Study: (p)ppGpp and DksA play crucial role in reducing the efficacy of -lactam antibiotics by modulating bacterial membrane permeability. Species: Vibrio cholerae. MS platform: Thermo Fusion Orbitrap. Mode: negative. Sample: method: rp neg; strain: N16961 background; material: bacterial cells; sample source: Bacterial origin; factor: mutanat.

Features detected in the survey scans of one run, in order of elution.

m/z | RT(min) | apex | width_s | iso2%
463.0019 | 10.57 | 5.6e3 | 16 | -
207.1027 | 10.57 | 5.5e3 | 37 | -
371.0145 | 10.57 | 5.3e3 | 25 | -
759.5187 | 10.60 | 2.3e4 | 39 | -
824.4681 | 10.60 | 1.7e4 | 27 | -
785.5150 | 10.60 | 1.0e4 | 28 | -
855.4623 | 10.60 | 9.8e3 | 21 | -
182.9886 | 10.60 | 8.8e3 | 21 | -
319.0387 | 10.60 | 8.0e3 | 28 | -
535.0011 | 10.60 | 6.9e3 | 71 | -
347.0137 | 10.60 | 6.6e3 | 25 | -
487.0007 | 10.60 | 5.9e3 | 27 | -
387.1146 | 10.60 | 5.7e3 | 30 | -
547.0206 | 10.60 | 5.5e3 | 37 | -
509.2885 | 10.63 | 2.8e4 | 14 | -
736.4857 | 10.63 | 1.2e4 | 34 | -
367.0199 | 10.63 | 8.5e3 | 73 | -
513.0179 | 10.63 | 7.5e3 | 16 | -
317.0030 | 10.63 | 7.4e3 | 44 | -
312.9912 | 10.63 | 6.5e3 | 28 | -
137.0355 | 10.63 | 5.6e3 | 51 | -
815.5048 | 10.63 | 4.8e3 | 14 | -
484.2762 | 10.66 | 1.1e4 | 28 | -
449.0050 | 10.66 | 5.4e3 | 14 | -
784.5115 | 10.69 | 1.6e4 | 25 | -
762.4390 | 10.69 | 1.5e4 | 7 | -
271.2280 | 10.69 | 6.8e3 | 11 | -
396.1464 | 10.72 | 3.5e4 | 12 | -
311.1170 | 10.72 | 2.8e4 | 18 | -
369.1272 | 10.72 | 2.5e4 | 12 | -
645.3270 | 10.72 | 2.4e4 | 9 | -
337.2747 | 10.72 | 2.3e4 | 7 | -
309.7180 | 10.72 | 2.2e4 | 11 | -
183.0116 | 10.72 | 2.1e4 | 14 | -
619.4344 | 10.72 | 1.4e4 | 36 | -
441.1269 | 10.72 | 1.2e4 | 12 | -
515.1309 | 10.72 | 1.2e4 | 12 | -
623.3449 | 10.72 | 1.1e4 | 7 | -
371.1243 | 10.72 | 7.9e3 | 11 | -
314.1760 | 10.75 | 2.2e4 | 12 | -
312.6307 | 10.75 | 2.1e4 | 12 | -
549.2448 | 10.75 | 1.8e4 | 9 | -
77.9175 | 10.75 | 1.2e4 | 9 | -
407.2206 | 10.75 | 1.1e4 | 7 | -
431.5577 | 10.75 | 6.2e3 | 9 | -
421.1879 | 10.78 | 3.3e4 | 9 | -
311.4884 | 10.78 | 5.7e3 | 7 | -
335.1690 | 10.78 | 5.3e3 | 12 | -
299.2596 | 10.81 | 3.3e4 | 7 | -
311.2390 | 10.81 | 2.1e4 | 23 | -
312.6353 | 10.81 | 2.0e4 | 11 | -
691.5006 | 10.81 | 1.9e4 | 32 | -
309.7128 | 10.81 | 1.9e4 | 14 | -
974.6539 | 10.81 | 1.2e4 | 11 | -
224.9991 | 10.81 | 5.2e3 | 14 | -
998.6537 | 10.84 | 1.7e4 | 11 | -
751.4882 | 10.84 | 1.3e4 | 28 | -
285.2076 | 10.84 | 9.9e3 | 7 | -
321.2101 | 10.84 | 9.0e3 | 18 | -
113.0242 | 10.84 | 6.9e3 | 89 | -
348.9930 | 10.84 | 6.6e3 | 20 | -
265.0106 | 10.84 | 6.1e3 | 18 | -
221.0044 | 10.84 | 5.0e3 | 11 | -
242.9863 | 10.84 | 5.0e3 | 14 | -
648.4612 | 10.87 | 3.2e4 | 18 | -
718.5304 | 10.87 | 2.4e4 | 34 | -
451.0019 | 10.87 | 8.7e3 | 36 | -
598.5165 | 10.87 | 8.6e3 | 35 | -
502.9951 | 10.87 | 7.0e3 | 9 | -
432.9919 | 10.87 | 6.9e3 | 18 | -
747.4556 | 10.87 | 6.8e3 | 12 | -
581.5267 | 10.87 | 6.1e3 | 12 | -
399.0087 | 10.87 | 6.1e3 | 28 | -
416.9990 | 10.87 | 6.0e3 | 27 | -
645.0177 | 10.87 | 4.7e3 | 12 | -
581.0233 | 10.87 | 4.7e3 | 11 | -
297.0164 | 10.87 | 4.6e3 | 20 | -
822.4526 | 10.90 | 1.5e4 | 12 | -
389.2100 | 10.90 | 1.0e4 | 50 | -
286.9963 | 10.90 | 9.5e3 | 39 | -
388.9855 | 10.90 | 6.3e3 | 25 | -
595.0217 | 10.90 | 6.1e3 | 28 | -
633.0355 | 10.90 | 5.7e3 | 25 | -
617.0050 | 10.90 | 5.7e3 | 11 | -
508.9855 | 10.90 | 5.2e3 | 25 | -
171.0662 | 10.90 | 5.1e3 | 30 | -
400.9855 | 10.90 | 5.0e3 | 12 | -
749.4726 | 10.93 | 1.5e4 | 12 | -
287.0326 | 10.93 | 6.6e3 | 20 | -
257.2124 | 10.93 | 6.5e3 | 14 | -
655.0017 | 10.93 | 6.0e3 | 14 | -
615.0449 | 10.93 | 5.9e3 | 16 | -
367.0015 | 10.93 | 5.9e3 | 18 | -
529.0110 | 10.93 | 5.6e3 | 16 | -
257.0020 | 10.93 | 5.3e3 | 27 | -
90.9921 | 10.96 | 2.5e4 | 14 | -
689.4411 | 10.96 | 2.3e4 | 18 | -
90.9916 | 10.96 | 2.3e4 | 11 | -
290.9878 | 10.99 | 8.1e3 | 25 | -
294.5202 | 11.02 | 3.2e4 | 5 | -
